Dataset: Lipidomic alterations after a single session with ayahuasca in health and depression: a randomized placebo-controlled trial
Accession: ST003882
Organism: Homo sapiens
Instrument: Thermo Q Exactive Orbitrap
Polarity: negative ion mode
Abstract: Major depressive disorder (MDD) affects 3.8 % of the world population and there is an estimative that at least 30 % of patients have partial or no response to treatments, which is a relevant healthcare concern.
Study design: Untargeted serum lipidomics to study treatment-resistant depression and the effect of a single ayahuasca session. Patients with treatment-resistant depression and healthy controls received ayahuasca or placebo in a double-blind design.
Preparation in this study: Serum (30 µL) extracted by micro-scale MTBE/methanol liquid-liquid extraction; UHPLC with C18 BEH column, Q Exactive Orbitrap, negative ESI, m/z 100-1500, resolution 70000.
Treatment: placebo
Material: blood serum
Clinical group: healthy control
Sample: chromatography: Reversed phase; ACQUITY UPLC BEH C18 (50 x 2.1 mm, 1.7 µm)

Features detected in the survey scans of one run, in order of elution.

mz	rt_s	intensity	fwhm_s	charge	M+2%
202.9968	5	6.6e4	7	-	-
387.2026	6	6.7e4	3	-	-
208.9257	6	2.5e5	7	-	-
363.0425	6	8.3e4	7	-	-
115.0037	6	7.7e4	9	-	-
182.9967	7	9.2e4	10	-	-
163.0613	8	7.7e4	6	-	-
369.3006	8	7.1e4	6	-	-
330.8418	8	9.7e4	4	-	-
297.2799	8	9.4e4	12	-	-
504.8570	9	1.2e5	12	-	-
262.9534	9	9.7e4	4	-	-
339.2900	9	8.6e4	13	-	-
272.9219	9	7.8e4	4	-	-
319.1398	9	7.3e4	8	-	-
155.1077	9	7.1e4	19	-	-
223.0283	9	6.9e4	5	-	-
257.1759	9	6.6e4	4	-	-
340.9305	10	2.9e5	5	-	-
330.8923	10	2.8e5	7	-	-
174.9373	10	2.3e5	5	-	-
163.0247	10	1.5e5	13	-	-
133.9917	10	1.2e5	16	-	-
591.1415	10	1.0e5	8	-	-
339.3265	10	9.6e4	5	-	-
235.0457	10	8.5e4	7	-	-
271.9250	10	8.2e4	4	-	-
196.9762	10	6.9e4	5	-	-
191.0197	11	1.6e5	9	-	-
201.0406	11	1.2e5	8	-	-
532.8880	11	9.2e4	7	-	-
259.1551	11	7.9e4	33	-	-
330.9016	12	7.4e4	7	-	-
317.1241	12	7.4e4	11	-	-
221.8004	12	1.4e5	22	-	-
117.0193	12	1.1e5	19	-	-
127.8973	12	1.0e5	35	-	-
225.7958	12	9.6e4	15	-	-
138.9706	12	7.7e4	7	-	-
139.0230	12	7.5e4	7	-	-
351.2207	12	7.0e4	12	-	-
223.7982	13	1.9e5	12	-	-
212.8347	13	1.5e5	12	-	-
552.7664	13	1.1e5	3	-	-
233.0665	13	9.4e4	17	-	-
285.1347	13	8.8e4	9	-	-
147.9465	13	8.4e4	9	-	-
216.8303	13	8.1e4	8	-	-
311.2955	13	8.0e4	16	-	-
472.8075	13	7.4e4	4	-	-
331.1762	14	8.5e4	20	-	-
455.9116	14	7.8e4	10	-	-
303.1447	14	1.1e5	7	-	-
343.1761	14	9.5e4	15	-	-
167.0712	14	7.6e4	4	-	-
412.8403	15	9.3e4	12	-	-
312.9064	16	1.1e5	14	-	-
426.8527	16	3.2e5	17	-	-
125.9002	16	2.1e5	9	-	-
214.8327	16	1.6e5	23	-	-
172.9645	16	1.1e5	30	-	-
241.0720	16	8.0e4	15	-	-
116.9345	16	7.7e4	5	-	-
172.9498	17	1.3e5	9	-	-
504.8306	17	1.1e5	20	-	-
334.8636	17	9.5e4	15	-	-
272.8953	17	8.7e4	20	-	-
249.1495	17	7.9e4	26	-	-
261.1342	17	7.9e4	6	-	-
387.2022	17	7.1e4	17	-	-
153.0920	17	6.8e4	7	-	-
255.1238	18	6.9e4	9	-	-
337.8932	19	1.9e5	12	-	-
316.8860	19	8.1e4	20	-	-
301.1655	19	8.0e4	22	-	-
436.9285	19	7.1e4	4	-	-
502.8333	19	1.8e5	21	-	-
494.8279	19	1.5e5	27	-	-
408.9328	19	1.2e5	18	-	-
388.8795	19	9.3e4	14	-	-
250.9352	19	8.6e4	12	-	-
219.0874	19	6.6e4	24	-	-
522.8406	20	2.6e5	19	1	-
598.8208	20	1.5e5	22	-	-
630.7435	20	1.4e5	27	-	-
172.9656	20	1.1e5	26	-	-
766.6898	20	1.1e5	17	-	-
568.8281	20	1.0e5	17	-	-
378.9405	20	1.0e5	19	-	-
396.8601	20	8.7e4	8	-	-
377.0036	20	8.3e4	7	-	-
358.9516	21	2.9e5	24	-	-
125.9001	21	2.0e5	6	-	-
450.8433	21	1.3e5	24	-	-
139.0231	21	7.7e4	28	-	-
445.8628	22	2.3e5	20	-	-
413.8235	22	1.0e5	21	-	-
484.9133	22	8.9e4	12	-	-
505.0275	22	6.7e4	6	-	-
492.8483	23	1.9e5	14	-	-
